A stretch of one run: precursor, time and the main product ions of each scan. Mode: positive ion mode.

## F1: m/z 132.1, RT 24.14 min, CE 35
[85.9,100.0]

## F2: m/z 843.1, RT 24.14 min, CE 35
[559.6,26.6]
[609.5,17.1]
[624.2,22.3]
[694.5,8.4]
[696.3,24.7]
[711.2,13.8]
[779.0,24.3]
[825.3,100.0]

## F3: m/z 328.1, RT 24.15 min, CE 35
[166.0,100.0]

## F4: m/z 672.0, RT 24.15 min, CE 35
[249.1,21.2]
[355.4,32.0]
[387.2,30.6]
[467.4,20.5]
[481.2,100.0]
[489.9,20.1]
[541.9,24.5]
[565.7,42.1]
[623.0,54.6]
[653.1,22.2]

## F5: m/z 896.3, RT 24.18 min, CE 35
[264.9,11.9]
[307.0,13.6]
[350.9,100.0]
[438.9,11.1]
[440.4,13.7]
[441.2,16.0]
[446.9,26.5]
[482.4,33.5]
[483.0,12.0]
[614.5,32.3]

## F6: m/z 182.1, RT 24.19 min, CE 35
[135.9,25.7]
[164.9,100.0]

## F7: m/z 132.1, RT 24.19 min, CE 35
[85.8,100.0]

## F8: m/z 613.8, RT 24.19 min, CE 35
[355.1,73.3]
[356.1,6.6]
[466.1,4.4]
[484.1,100.0]
[485.1,20.6]
[595.1,20.1]
[596.2,6.7]

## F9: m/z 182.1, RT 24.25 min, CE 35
[135.9,25.3]
[164.9,100.0]

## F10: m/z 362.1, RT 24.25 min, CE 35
[135.9,100.0]

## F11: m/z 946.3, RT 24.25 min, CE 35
[307.1,9.5]
[350.9,100.0]
[403.2,10.6]
[438.7,10.8]
[482.7,28.2]
[517.1,17.2]
[614.7,21.2]
[764.6,10.5]
[796.1,34.7]
[928.2,38.9]

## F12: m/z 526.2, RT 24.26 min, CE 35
[165.0,15.0]
[181.9,100.0]

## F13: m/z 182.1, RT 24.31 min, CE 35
[135.9,24.5]
[164.9,100.0]

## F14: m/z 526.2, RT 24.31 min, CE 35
[165.0,19.5]
[182.0,100.0]

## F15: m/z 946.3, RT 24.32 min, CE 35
[307.0,15.0]
[350.9,100.0]
[446.8,26.2]
[482.2,13.5]
[482.9,15.7]
[578.8,18.1]
[614.6,12.8]
[796.1,38.6]
[813.9,13.5]
[928.1,18.1]

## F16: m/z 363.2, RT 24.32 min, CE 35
[135.9,52.9]
[136.9,50.0]
[165.0,14.3]
[182.0,100.0]
[258.0,4.7]
[317.0,14.9]
[345.3,6.9]

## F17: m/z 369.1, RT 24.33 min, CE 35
[136.0,6.0]
[164.9,13.8]
[182.0,100.0]

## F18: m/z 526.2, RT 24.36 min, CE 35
[165.0,16.0]
[182.0,100.0]

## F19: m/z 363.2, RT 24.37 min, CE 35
[136.0,10.4]
[136.9,5.5]
[165.0,11.2]
[182.0,100.0]
[317.3,5.2]
[345.3,4.1]

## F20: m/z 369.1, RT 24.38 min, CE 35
[135.9,4.4]
[164.9,12.8]
[181.9,100.0]

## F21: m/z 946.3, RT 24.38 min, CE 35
[307.0,16.2]
[350.9,100.0]
[368.5,11.7]
[428.9,12.2]
[438.7,12.0]
[446.3,10.4]
[447.0,15.8]
[614.6,24.0]
[796.2,26.9]
[928.1,21.8]

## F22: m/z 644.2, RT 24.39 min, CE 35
[182.0,100.0]
[300.1,37.2]
[301.1,16.0]
[335.7,5.0]
[456.8,4.4]
[462.1,6.4]
[462.9,7.1]
[625.6,4.4]

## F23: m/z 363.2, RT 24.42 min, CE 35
[136.0,7.3]
[165.0,11.7]
[182.0,100.0]
[316.2,4.9]
[317.2,12.1]

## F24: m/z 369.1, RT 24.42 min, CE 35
[136.0,5.2]
[165.0,12.5]
[182.0,100.0]

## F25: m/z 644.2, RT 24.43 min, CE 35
[181.9,100.0]
[300.1,64.7]
[301.1,45.3]
[336.3,5.9]
[344.0,5.3]
[444.9,6.8]
[462.1,12.0]
[463.1,15.7]
[625.4,4.5]
[626.3,8.1]

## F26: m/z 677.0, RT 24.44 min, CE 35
[428.3,17.7]
[474.4,14.0]
[490.1,31.4]
[514.8,31.6]
[548.2,14.3]
[612.4,100.0]
[613.4,27.1]
[641.6,18.7]
[656.9,14.8]
[658.5,18.1]

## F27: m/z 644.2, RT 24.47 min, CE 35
[182.0,63.7]
[245.9,7.6]
[247.1,4.6]
[282.1,8.3]
[300.1,100.0]
[301.1,58.3]
[462.1,13.9]
[463.2,15.9]

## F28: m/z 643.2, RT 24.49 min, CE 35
[300.0,100.0]
[444.1,4.6]
[462.0,15.1]

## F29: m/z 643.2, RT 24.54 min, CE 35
[246.1,4.1]
[282.1,5.4]
[300.0,100.0]
[444.1,5.5]
[462.0,15.6]

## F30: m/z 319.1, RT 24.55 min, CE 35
[131.9,100.0]
[188.0,6.8]

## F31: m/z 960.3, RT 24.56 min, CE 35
[306.9,31.2]
[364.8,53.7]
[385.4,19.8]
[421.0,15.0]
[438.6,26.4]
[792.0,16.9]
[810.0,100.0]
[828.0,59.4]
[914.4,16.1]
[942.1,18.0]

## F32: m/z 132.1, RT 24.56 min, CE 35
[85.9,100.0]

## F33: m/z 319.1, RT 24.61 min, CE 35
[131.9,100.0]
[188.0,6.7]

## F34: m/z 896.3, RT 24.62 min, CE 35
[264.9,11.5]
[306.9,15.2]
[350.9,100.0]
[438.6,11.3]
[440.8,12.0]
[446.7,29.2]
[482.6,54.2]
[614.7,28.3]
[745.9,20.4]
[764.0,12.9]

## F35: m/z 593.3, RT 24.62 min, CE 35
[300.0,100.0]
[444.1,4.1]
[462.0,18.9]

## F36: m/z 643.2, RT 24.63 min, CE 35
[282.1,4.5]
[300.1,100.0]
[444.1,5.9]
[462.1,13.5]

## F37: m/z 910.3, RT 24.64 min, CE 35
[307.0,81.9]
[322.8,55.8]
[364.6,57.7]
[365.2,70.2]
[438.5,37.3]
[454.9,49.9]
[479.9,37.8]
[496.4,50.0]
[628.2,100.0]
[892.2,59.7]

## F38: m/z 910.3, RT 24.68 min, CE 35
[286.8,28.4]
[306.8,44.9]
[323.0,26.4]
[364.8,100.0]
[438.8,16.4]
[454.4,29.5]
[460.5,18.4]
[496.6,26.9]
[760.1,49.2]
[778.2,34.5]

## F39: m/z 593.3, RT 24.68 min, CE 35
[300.1,100.0]
[444.1,4.8]
[462.0,17.7]

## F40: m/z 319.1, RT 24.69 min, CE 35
[131.9,100.0]
[187.8,8.1]
[301.0,5.2]

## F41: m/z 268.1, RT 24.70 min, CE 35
[135.9,100.0]

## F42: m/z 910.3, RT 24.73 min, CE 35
[264.8,34.2]
[287.0,20.8]
[306.7,60.4]
[364.8,100.0]
[438.8,47.7]
[454.9,29.8]
[496.8,22.1]
[628.3,44.7]
[760.2,36.1]
[788.5,19.9]

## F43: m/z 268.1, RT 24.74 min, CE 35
[135.9,100.0]

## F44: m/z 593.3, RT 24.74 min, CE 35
[300.1,100.0]
[444.2,5.5]
[462.2,17.4]

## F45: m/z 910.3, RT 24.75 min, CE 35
[307.1,43.4]
[364.8,100.0]
[460.7,20.6]
[478.8,29.5]
[496.4,20.6]
[593.0,21.7]
[629.9,20.5]
[760.1,44.9]
[761.0,28.2]
[778.2,28.7]

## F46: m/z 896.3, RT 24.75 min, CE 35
[351.0,100.0]
[351.9,44.7]
[447.0,45.8]
[483.6,27.2]
[562.1,26.6]
[579.9,17.8]
[614.7,32.5]
[615.6,34.1]
[747.0,22.7]
[879.1,21.3]

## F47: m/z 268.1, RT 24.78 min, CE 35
[135.8,100.0]

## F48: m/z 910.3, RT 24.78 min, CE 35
[307.0,41.7]
[308.0,22.2]
[364.8,69.3]
[365.8,100.0]
[438.9,34.3]
[497.2,40.6]
[629.7,43.6]
[742.2,28.2]
[748.2,22.1]
[777.8,25.7]

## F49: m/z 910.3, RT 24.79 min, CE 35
[284.8,29.5]
[307.0,29.3]
[308.0,32.6]
[326.6,30.0]
[364.7,100.0]
[365.3,38.7]
[455.0,78.7]
[459.0,26.8]
[648.8,32.3]
[779.9,33.5]

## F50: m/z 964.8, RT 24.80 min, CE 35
[596.9,50.6]
[672.4,26.3]
[802.3,25.7]
[803.1,36.8]
[833.4,21.6]
[835.3,62.3]
[836.0,24.7]
[866.6,25.7]
[946.0,100.0]
[946.9,36.4]

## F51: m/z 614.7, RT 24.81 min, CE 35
[355.0,30.9]
[356.1,64.6]
[481.9,12.9]
[483.2,38.1]
[484.2,31.3]
[485.2,100.0]
[486.2,25.2]
[550.1,20.2]
[596.1,44.5]
[597.2,17.5]

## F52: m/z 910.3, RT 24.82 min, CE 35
[307.0,41.3]
[364.7,100.0]
[365.8,16.5]
[438.7,31.0]
[439.8,10.8]
[446.5,11.1]
[460.9,21.3]
[496.6,23.1]
[761.1,18.6]
[779.2,12.6]

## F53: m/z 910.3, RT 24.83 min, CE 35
[284.8,45.1]
[309.0,40.7]
[323.0,49.7]
[325.0,100.0]
[365.0,64.9]
[397.0,89.1]
[446.2,42.3]
[457.2,37.2]
[516.6,39.0]
[780.3,63.1]

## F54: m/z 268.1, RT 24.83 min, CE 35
[135.9,74.4]
[136.9,100.0]

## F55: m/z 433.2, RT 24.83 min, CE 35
[268.1,100.0]
[301.1,14.6]

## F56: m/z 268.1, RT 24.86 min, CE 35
[135.9,80.0]
[136.9,100.0]

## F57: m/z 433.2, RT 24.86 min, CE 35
[268.1,100.0]
[301.2,7.2]

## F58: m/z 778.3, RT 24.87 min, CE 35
[255.0,39.3]
[264.4,13.2]
[265.0,19.9]
[306.9,54.3]
[364.8,98.9]
[438.5,13.3]
[610.2,20.3]
[628.2,100.0]
[741.8,12.6]
[760.3,47.9]

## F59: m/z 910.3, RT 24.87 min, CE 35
[287.1,80.0]
[307.0,44.6]
[309.0,52.3]
[342.8,25.9]
[364.9,55.0]
[460.8,27.7]
[516.7,44.6]
[570.5,28.5]
[648.4,100.0]
[876.6,30.9]

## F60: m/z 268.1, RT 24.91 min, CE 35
[135.9,82.3]
[136.9,100.0]

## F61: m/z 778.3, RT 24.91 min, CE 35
[254.9,53.3]
[265.1,16.0]
[286.9,15.8]
[306.9,37.5]
[314.6,10.9]
[322.8,20.0]
[364.8,93.5]
[610.2,13.0]
[628.2,100.0]
[760.1,53.3]

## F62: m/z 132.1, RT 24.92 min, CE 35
[85.8,100.0]

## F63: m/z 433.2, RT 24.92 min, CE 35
[268.1,100.0]
[301.1,6.7]
[415.2,8.3]

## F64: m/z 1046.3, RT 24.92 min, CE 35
[423.3,69.8]
[535.4,75.1]
[595.6,32.2]
[753.0,78.1]
[763.4,29.2]
[810.4,72.0]
[833.4,84.1]
[900.4,74.7]
[1027.9,100.0]
[1028.5,27.6]

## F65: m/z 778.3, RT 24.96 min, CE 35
[255.0,38.1]
[264.9,36.7]
[306.9,72.2]
[322.7,15.3]
[347.1,12.6]
[364.3,18.1]
[364.9,71.6]
[610.2,12.4]
[628.1,100.0]
[760.0,35.2]

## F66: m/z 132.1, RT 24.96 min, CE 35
[86.0,100.0]

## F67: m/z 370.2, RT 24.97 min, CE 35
[132.0,100.0]
[237.0,25.9]
[239.1,12.6]
[241.2,5.2]
[352.2,23.8]

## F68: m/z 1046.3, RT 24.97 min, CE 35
[763.9,35.2]
[860.1,73.3]
[895.1,37.7]
[1027.1,100.0]
[1028.5,43.4]

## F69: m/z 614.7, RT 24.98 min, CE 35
[355.0,14.9]
[356.1,43.4]
[467.0,9.7]
[483.1,10.0]
[484.2,19.0]
[485.1,100.0]
[486.1,17.8]
[539.9,12.1]
[550.3,35.2]
[596.3,54.5]

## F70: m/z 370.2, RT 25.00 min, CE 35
[131.9,100.0]
[209.1,4.9]
[237.0,21.6]
[239.1,20.7]
[241.2,7.2]
[352.3,18.1]
[360.6,4.3]

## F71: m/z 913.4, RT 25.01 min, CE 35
[364.9,100.0]
[459.0,50.9]
[459.8,23.4]
[649.0,51.3]
[649.7,64.3]
[744.0,19.5]
[763.0,23.8]
[870.8,33.3]
[876.8,25.7]
[895.4,62.5]

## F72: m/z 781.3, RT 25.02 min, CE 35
[284.7,31.2]
[325.0,39.3]
[365.0,89.6]
[366.9,100.0]
[384.2,30.0]
[630.2,42.8]
[650.3,33.4]
[745.2,34.6]
[762.2,44.7]
[763.1,65.3]

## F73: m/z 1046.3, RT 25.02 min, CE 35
[535.4,41.6]
[595.1,25.8]
[844.6,100.0]
[1027.9,36.1]

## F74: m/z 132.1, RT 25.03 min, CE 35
[85.8,100.0]

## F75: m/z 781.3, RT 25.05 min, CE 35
[247.0,53.9]
[255.0,78.4]
[325.0,100.0]
[364.7,83.8]
[425.2,48.1]
[478.4,48.4]
[496.9,51.2]
[499.1,75.9]
[648.6,69.6]
[750.2,70.6]

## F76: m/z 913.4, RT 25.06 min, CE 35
[284.8,44.9]
[307.0,54.0]
[326.0,40.5]
[364.6,45.4]
[365.5,35.0]
[458.2,100.0]
[516.4,42.8]
[649.4,83.8]
[650.2,39.0]
[780.3,54.1]

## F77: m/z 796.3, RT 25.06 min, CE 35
[268.0,40.1]
[548.1,50.6]
[569.1,46.8]
[571.6,66.5]
[620.6,31.0]
[628.5,44.8]
[634.0,74.0]
[682.5,100.0]
[741.7,45.9]
[760.7,34.7]

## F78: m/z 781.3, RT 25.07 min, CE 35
[309.0,44.5]
[345.5,55.4]
[433.7,22.1]
[488.0,53.6]
[635.9,23.3]
[649.6,100.0]
[660.9,27.5]
[662.9,29.7]
[681.7,24.7]
[763.8,21.3]

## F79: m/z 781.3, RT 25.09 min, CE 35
[255.1,22.6]
[285.0,43.0]
[309.0,26.1]
[325.0,100.0]
[364.8,30.9]
[457.0,40.3]
[458.4,25.7]
[516.6,27.5]
[628.2,24.1]
[649.1,21.7]

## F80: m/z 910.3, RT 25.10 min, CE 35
[287.0,26.0]
[306.9,63.8]
[322.9,24.0]
[364.3,31.6]
[365.0,100.0]
[438.8,31.7]
[460.6,28.5]
[628.6,28.5]
[760.3,31.1]
[892.3,30.2]

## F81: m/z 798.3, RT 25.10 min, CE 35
[409.0,86.2]
[487.1,64.2]
[496.4,48.5]
[637.2,91.7]
[677.3,92.4]
[691.4,49.0]
[702.4,90.4]
[705.9,40.8]
[714.2,100.0]
[744.1,81.8]

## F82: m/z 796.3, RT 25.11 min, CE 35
[365.0,36.4]
[414.3,28.0]
[430.2,66.7]
[460.5,45.5]
[495.6,34.9]
[524.0,28.7]
[664.2,29.1]
[700.7,100.0]
[760.4,63.0]
[779.1,45.0]

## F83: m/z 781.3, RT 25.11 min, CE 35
[256.9,47.8]
[285.9,66.5]
[327.0,80.0]
[362.4,47.5]
[438.5,46.3]
[457.2,76.3]
[461.1,47.1]
[467.1,41.9]
[632.9,100.0]
[751.5,47.3]

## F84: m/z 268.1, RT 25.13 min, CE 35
[135.9,100.0]

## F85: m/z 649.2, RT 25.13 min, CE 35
[285.0,26.9]
[307.1,76.3]
[324.9,100.0]
[364.6,34.6]
[457.3,50.5]
[458.8,50.8]
[487.0,56.7]
[630.5,62.5]
[631.3,51.3]
[639.8,47.9]

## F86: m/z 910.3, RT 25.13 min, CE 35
[307.2,32.0]
[324.2,19.4]
[364.9,100.0]
[438.5,28.3]
[454.8,29.9]
[460.5,23.2]
[496.8,16.7]
[628.0,31.3]
[760.0,19.2]
[892.0,20.6]

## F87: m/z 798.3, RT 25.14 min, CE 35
[268.0,51.2]
[273.1,24.1]
[487.2,30.4]
[498.6,26.8]
[548.0,30.6]
[581.0,46.9]
[609.1,20.5]
[762.1,100.0]
[767.3,49.0]
[780.6,52.9]

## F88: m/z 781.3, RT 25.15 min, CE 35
[256.3,30.3]
[325.2,100.0]
[326.3,43.4]
[364.7,43.2]
[457.0,29.8]
[499.8,45.6]
[523.0,26.5]
[676.0,28.2]
[763.4,28.3]
[764.2,40.3]

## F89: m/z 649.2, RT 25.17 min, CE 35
[284.7,43.7]
[324.9,77.1]
[326.6,39.3]
[484.5,27.2]
[487.1,29.4]
[488.4,27.7]
[516.0,59.9]
[516.7,48.4]
[630.3,27.5]
[631.4,100.0]

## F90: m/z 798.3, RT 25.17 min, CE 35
[408.4,30.8]
[516.2,46.1]
[635.7,61.1]
[637.2,53.3]
[649.0,95.3]
[687.1,31.2]
[694.2,100.0]
[723.4,78.5]
[769.4,50.7]
[779.8,50.6]

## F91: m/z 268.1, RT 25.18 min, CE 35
[135.9,100.0]

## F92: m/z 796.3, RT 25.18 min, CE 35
[237.1,30.0]
[364.9,100.0]
[600.0,51.0]
[652.8,37.9]
[707.1,45.0]
[739.0,31.5]
[755.9,29.0]
[760.8,75.4]
[777.4,33.1]
[778.5,29.4]

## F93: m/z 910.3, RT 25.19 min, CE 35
[306.7,51.0]
[364.7,100.0]
[438.8,33.9]
[455.1,15.6]
[496.4,28.1]
[628.7,39.7]
[741.9,15.1]
[760.2,50.8]
[778.1,17.5]
[828.6,22.8]

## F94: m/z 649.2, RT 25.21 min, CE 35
[284.9,65.9]
[307.0,52.4]
[325.0,100.0]
[364.9,48.8]
[457.1,67.0]
[459.1,40.5]
[496.8,54.0]
[516.6,67.6]
[630.8,52.6]
[631.4,40.2]

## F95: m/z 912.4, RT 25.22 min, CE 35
[284.8,74.8]
[306.7,37.9]
[327.0,31.8]
[364.4,100.0]
[365.1,41.7]
[438.5,32.5]
[496.5,46.8]
[516.6,86.8]
[648.7,61.2]
[780.1,33.8]

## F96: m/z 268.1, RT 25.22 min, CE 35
[135.9,100.0]

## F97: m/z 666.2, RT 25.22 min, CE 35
[284.6,27.1]
[327.0,16.1]
[364.7,18.7]
[425.2,13.2]
[456.8,11.2]
[458.6,27.3]
[516.7,14.6]
[630.8,14.3]
[648.4,53.2]
[649.1,100.0]

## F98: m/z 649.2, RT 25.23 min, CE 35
[276.1,61.6]
[285.3,25.3]
[343.4,31.2]
[356.3,25.6]
[361.2,46.7]
[588.4,35.1]
[595.0,31.7]
[606.5,27.1]
[631.4,100.0]
[632.4,82.5]

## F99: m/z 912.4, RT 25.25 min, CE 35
[285.0,37.2]
[309.0,35.9]
[324.9,100.0]
[346.8,46.0]
[364.8,81.5]
[458.8,82.0]
[496.3,79.9]
[516.8,61.5]
[648.8,86.2]
[894.3,53.1]

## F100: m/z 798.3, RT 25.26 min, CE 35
[476.2,23.5]
[524.1,20.9]
[586.4,23.1]
[589.7,27.3]
[667.3,22.9]
[676.3,16.9]
[695.0,100.0]
[704.3,34.4]
[733.1,41.3]
[742.5,29.8]

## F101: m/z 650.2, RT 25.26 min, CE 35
[276.1,51.7]
[338.3,33.3]
[387.6,27.2]
[458.0,29.3]
[462.6,25.2]
[613.3,28.1]
[628.3,30.3]
[631.3,83.1]
[632.3,100.0]
[640.9,31.0]

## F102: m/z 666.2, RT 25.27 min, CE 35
[249.3,13.5]
[284.8,13.3]
[457.2,16.5]
[458.9,23.2]
[479.2,13.5]
[496.9,14.1]
[636.7,18.6]
[648.3,92.3]
[649.2,100.0]
[653.9,14.1]

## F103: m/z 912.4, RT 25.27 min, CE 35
[255.0,49.9]
[285.2,30.2]
[325.2,44.5]
[365.0,62.3]
[438.0,28.2]
[458.9,30.7]
[517.0,65.6]
[631.8,24.7]
[649.0,92.2]
[650.1,100.0]

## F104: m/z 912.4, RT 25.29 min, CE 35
[285.1,40.0]
[325.0,50.9]
[364.8,37.3]
[365.8,27.1]
[417.1,29.4]
[456.7,27.6]
[458.9,100.0]
[516.9,51.1]
[648.9,47.3]
[760.2,24.0]

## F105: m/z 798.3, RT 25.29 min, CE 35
[440.3,64.2]
[457.2,38.1]
[543.3,37.6]
[558.8,47.7]
[592.1,44.6]
[601.2,45.0]
[629.2,48.3]
[638.1,100.0]
[668.3,43.4]
[715.0,28.1]

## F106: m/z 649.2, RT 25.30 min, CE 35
[258.2,27.7]
[338.1,43.8]
[360.1,28.9]
[374.1,29.5]
[517.5,65.8]
[569.9,33.4]
[613.4,73.9]
[631.3,100.0]
[632.4,70.6]
[633.5,24.3]

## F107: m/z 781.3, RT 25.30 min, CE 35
[341.3,66.6]
[447.4,42.1]
[483.1,39.1]
[518.9,29.9]
[566.3,29.7]
[587.6,74.0]
[602.1,28.1]
[621.2,37.0]
[648.7,41.3]
[724.0,100.0]

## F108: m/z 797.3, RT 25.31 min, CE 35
[276.6,71.7]
[536.9,25.9]
[629.4,32.0]
[650.6,33.5]
[706.9,29.6]
[717.4,64.8]
[730.5,78.0]
[733.4,29.0]
[775.5,59.7]
[785.0,100.0]

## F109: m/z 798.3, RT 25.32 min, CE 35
[475.3,27.5]
[476.7,100.0]
[477.4,32.5]
[526.1,29.1]
[608.3,25.1]
[611.1,38.6]
[620.2,52.0]
[658.0,40.9]
[663.0,25.6]
[666.7,37.9]

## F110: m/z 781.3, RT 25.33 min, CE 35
[325.0,94.0]
[429.5,38.6]
[470.6,73.8]
[527.4,53.1]
[575.3,54.6]
[596.4,100.0]
[603.2,54.7]
[655.4,35.6]
[679.4,60.1]
[690.3,52.1]

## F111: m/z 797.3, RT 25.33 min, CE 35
[406.9,39.2]
[407.8,44.4]
[438.5,38.3]
[497.6,100.0]
[549.4,25.5]
[598.5,21.6]
[675.0,25.7]
[733.0,63.0]
[779.5,47.8]
[780.4,62.5]

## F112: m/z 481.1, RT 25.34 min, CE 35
[352.0,100.0]
[463.1,7.8]

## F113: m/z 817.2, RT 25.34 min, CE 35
[497.1,13.7]
[667.2,100.0]
[668.4,13.9]
[671.2,25.0]
[687.1,50.8]
[758.4,14.2]
[759.3,24.9]
[787.2,13.2]
[800.2,16.6]
[800.9,11.0]

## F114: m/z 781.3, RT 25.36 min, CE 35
[296.1,32.2]
[313.1,22.3]
[491.1,8.2]
[496.2,8.4]
[569.9,17.2]
[593.5,8.2]
[613.2,8.4]
[633.0,12.6]
[764.4,83.2]
[765.5,100.0]

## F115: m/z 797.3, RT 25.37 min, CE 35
[304.5,28.0]
[324.3,78.2]
[365.0,100.0]
[414.9,25.1]
[497.2,25.6]
[609.9,43.7]
[630.5,48.4]
[673.1,41.4]
[778.8,31.1]
[781.0,99.9]

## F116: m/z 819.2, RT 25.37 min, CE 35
[403.1,12.2]
[435.4,6.8]
[497.1,21.5]
[667.2,100.0]
[671.5,7.5]
[687.1,51.4]
[758.1,27.1]
[759.1,33.4]
[775.2,17.1]
[801.4,15.9]

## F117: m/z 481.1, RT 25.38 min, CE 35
[352.0,100.0]
[463.1,7.6]

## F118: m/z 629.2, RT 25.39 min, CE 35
[230.0,32.7]
[367.1,43.1]
[385.3,100.0]
[399.3,37.5]
[528.0,34.9]
[557.2,38.2]
[563.2,45.3]
[593.2,33.5]
[597.2,31.1]
[610.9,76.6]

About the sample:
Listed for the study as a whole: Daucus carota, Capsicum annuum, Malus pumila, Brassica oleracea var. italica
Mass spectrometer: LTQ-FT (Thermo Fisher Scientific)
This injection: isolate: KDRI2022_SE62_KP002; tissue: stalk and floret; organism: Brassica oleracea var. italica
Data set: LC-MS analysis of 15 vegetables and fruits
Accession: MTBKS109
